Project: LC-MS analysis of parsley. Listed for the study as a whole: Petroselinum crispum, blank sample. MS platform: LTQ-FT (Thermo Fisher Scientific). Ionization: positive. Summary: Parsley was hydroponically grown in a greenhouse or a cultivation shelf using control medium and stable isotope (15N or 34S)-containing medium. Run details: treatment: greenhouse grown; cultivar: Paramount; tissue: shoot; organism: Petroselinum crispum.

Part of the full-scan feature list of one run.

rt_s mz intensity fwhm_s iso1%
1759 449.2209 2.0e4 21 -
1759 476.1834 1.7e4 25 -
1762 601.2085 1.2e5 17 -
1762 580.2809 5.9e4 17 -
1766 428.1754 5.8e4 37 -
1766 397.1697 3.6e4 31 -
1766 562.2502 3.2e4 21 -
1766 486.2536 2.8e4 25 -
1766 367.1962 2.5e4 35 -
1766 469.2287 2.5e4 14 -
1766 337.1856 2.4e4 17 -
1766 339.0908 1.8e4 24 -
1769 514.2465 4.5e4 28 -
1769 289.0914 2.6e4 21 -
1769 442.1007 2.4e4 14 -
1769 606.2362 2.1e4 28 -
1776 448.2399 5.6e4 20 -
1780 530.2579 1.4e5 20 31
1780 547.2496 6.7e4 26 -
1780 469.1670 6.5e4 23 -
1780 622.2672 5.8e4 19 -
1780 600.2286 4.8e4 16 -
1780 596.2913 2.7e4 16 -
1780 312.1279 2.4e4 48 -
1784 528.2430 2.0e5 16 -
1784 594.2745 1.2e5 19 -
1784 207.1126 9.2e4 23 -
1784 576.2267 8.9e4 19 -
1784 335.1095 8.3e4 45 16
1784 616.2579 6.0e4 19 -
1784 460.1797 5.9e4 16 -
1784 570.2894 5.4e4 19 -
1784 380.1914 5.1e4 37 -
1784 490.2292 4.5e4 23 -
1784 502.2665 3.6e4 50 -
1784 363.1645 3.5e4 37 -
1784 430.2062 3.1e4 19 -
1784 467.1517 2.8e4 31 39
1784 532.2744 2.6e4 37 -
1784 527.2316 1.9e4 20 -
1789 770.1769 1.3e5 41 37
1789 662.3010 7.7e4 30 34
1789 518.2230 5.6e4 23 -
1789 520.2373 5.3e4 16 -
1789 201.1122 1.0e4 44 -
1792 334.1490 2.0e5 19 14
1792 382.1703 1.4e5 30 15
1795 446.2229 6.4e4 37 -
1795 342.1747 1.6e4 41 -
1799 342.2117 1.0e5 21 -
1799 319.1358 5.3e4 41 -
1799 378.1755 5.2e4 26 -
1799 452.1758 3.9e4 14 -
1799 476.2696 3.1e4 14 -
1799 713.1564 2.5e4 34 -
1799 422.2375 2.2e4 22 -
1803 297.1540 9.3e4 35 -
1803 514.2482 4.1e4 24 -
1803 772.1797 2.9e4 41 -
1803 479.2115 2.3e4 21 -
1806 372.1861 1.1e5 18 -
1806 286.1313 1.0e5 17 -
1806 328.1593 8.4e4 40 -
1806 269.1049 3.8e4 14 -
1806 251.0946 2.3e4 20 -
1810 325.1307 1.1e5 21 -
1810 502.1941 5.2e4 24 -
1810 352.1963 3.8e4 20 -
1810 307.1204 2.7e4 14 -
1810 399.1860 2.4e4 63 -
1810 540.1489 2.3e4 20 -
1810 240.1801 2.0e4 14 -
1810 310.1491 1.4e4 31 -
1810 416.2118 1.2e4 37 -
1810 195.1223 1.0e4 24 -
1813 342.1391 2.2e4 17 -
1813 368.0957 1.9e4 20 -
1813 554.1901 1.8e4 35 -
1813 227.1022 1.6e4 24 -
1813 340.1594 1.2e4 24 -
1816 370.1703 1.5e5 35 13
1816 254.1595 7.0e4 17 -
1816 545.1899 5.2e4 25 30
1816 335.1333 4.7e4 36 -
1816 353.1437 3.8e4 33 -
1816 226.1283 3.7e4 30 -
1816 299.1122 2.9e4 21 -
1820 580.2258 5.3e4 25 -
1820 510.2177 2.0e4 32 -
1820 188.0373 1.6e4 24 -
1820 397.1701 1.6e4 17 -
1820 734.3412 1.4e4 22 -
1820 568.1915 1.0e4 22 -
1824 404.1571 3.4e4 20 -
1824 337.1853 3.3e4 17 -
1824 374.1474 3.2e4 40 -
1824 661.3268 2.3e4 20 -
1824 414.1969 2.2e4 28 -
1824 354.2121 2.0e4 20 -
1827 398.1082 1.7e4 12 -
1827 355.1491 1.5e4 17 -
1830 532.2237 7.2e4 32 32
1830 429.1960 4.4e4 28 -
1830 717.3118 2.7e4 19 -
1830 387.1621 1.6e4 21 -
1830 692.3307 1.4e4 22 -
1833 746.3797 1.1e5 15 29
1833 329.1586 5.8e4 17 -
1833 403.1354 4.9e4 15 -
1833 814.3313 4.1e4 14 47
1833 675.3059 3.5e4 20 -
1833 492.2099 3.4e4 22 -
1833 311.1478 3.2e4 17 -
1836 418.1735 1.2e5 23 16
1836 401.1465 7.8e4 23 15
1836 443.2119 2.0e4 17 -
1836 849.9787 1.9e4 21 -
1836 625.3088 1.8e4 25 -
1836 167.1063 1.8e4 20 -
1841 365.1203 1.2e5 41 16
1841 349.1462 4.5e4 38 -
1841 362.1802 4.4e4 14 -
1841 467.2113 2.9e4 10 -
1841 411.1848 2.3e4 29 -
1843 423.1834 1.8e5 30 19
1843 350.1805 2.9e4 14 -
1843 432.2434 1.8e4 24 -
1843 484.2382 1.1e4 18 -
1846 497.2221 1.4e5 26 23
1846 514.2488 1.1e5 19 19
1846 482.2229 1.0e5 18 -
1846 479.2132 5.4e4 19 -
1846 239.1486 3.4e4 26 -
1846 729.2157 1.7e4 30 58
1850 624.3053 6.4e4 30 -
1850 625.1750 3.4e4 26 -
1850 345.6441 9.7e3 14 -
1854 450.1595 1.5e5 32 -
1854 347.1697 1.0e5 21 18
1854 882.2855 8.6e4 14 42
1854 478.2494 6.5e4 19 -
1854 296.1700 5.2e4 18 -
1854 433.1337 2.6e4 26 -
1854 645.2431 2.2e4 34 -
1858 476.2329 1.8e5 16 17
1858 504.2646 9.2e4 19 -
1858 499.1796 2.8e4 16 -
1858 282.1542 2.8e4 37 -
1858 460.2363 2.5e4 25 -
1858 474.2542 2.3e4 28 -
1858 275.1483 1.5e4 12 -
1862 746.2338 1.1e5 26 32
1862 468.2071 5.3e4 31 -
1862 711.1959 4.3e4 29 -
1862 729.2060 3.1e4 21 31
1862 540.2274 1.6e4 24 -
1865 298.1493 6.6e4 31 13
1865 364.1961 6.1e4 62 -
1865 428.2125 4.9e4 33 -
1865 310.1857 4.8e4 25 -
1865 480.2435 4.8e4 17 -
1865 585.1777 4.3e4 18 -
1865 432.2069 3.5e4 32 -
1865 564.2492 3.3e4 22 -
1865 513.1936 3.0e4 23 -
1865 348.2013 2.3e4 21 -
1865 542.2440 2.3e4 73 -
1865 207.0861 1.9e4 95 -
1865 515.2257 1.4e4 14 -
1869 360.1333 5.3e4 25 -
1869 286.1858 3.0e4 13 -
1869 453.1372 2.3e4 18 -
1869 313.1641 2.0e4 13 -
1869 299.1127 1.8e4 28 -
1869 371.1740 1.8e4 25 -
1869 442.1915 1.7e4 57 -
1872 425.2012 5.2e4 24 -
1872 306.1811 3.8e4 16 -
1872 403.1358 2.3e4 27 -
1872 312.1642 1.9e4 23 -
1872 455.2114 1.5e4 20 -
1872 458.2298 1.0e4 34 -
1875 492.2645 1.0e5 25 23
1875 498.2527 3.6e4 21 -
1875 367.2149 1.3e4 40 -
1878 368.2274 1.8e5 18 18
1878 858.3596 4.1e4 10 -
1878 970.3353 2.8e4 10 -
1878 477.1577 2.3e4 31 -
1878 342.1755 2.0e4 25 -
1878 536.1966 1.8e4 28 -
1878 841.3264 1.3e4 12 -
1880 457.2273 4.9e4 46 -
1880 350.1444 2.8e4 28 -
1880 515.1172 2.1e4 28 -
1880 410.2381 2.0e4 18 -
1880 328.1960 1.9e4 40 -
1880 729.3527 1.9e4 13 -
1880 350.1810 1.6e4 28 -
1880 388.1988 1.5e4 16 -
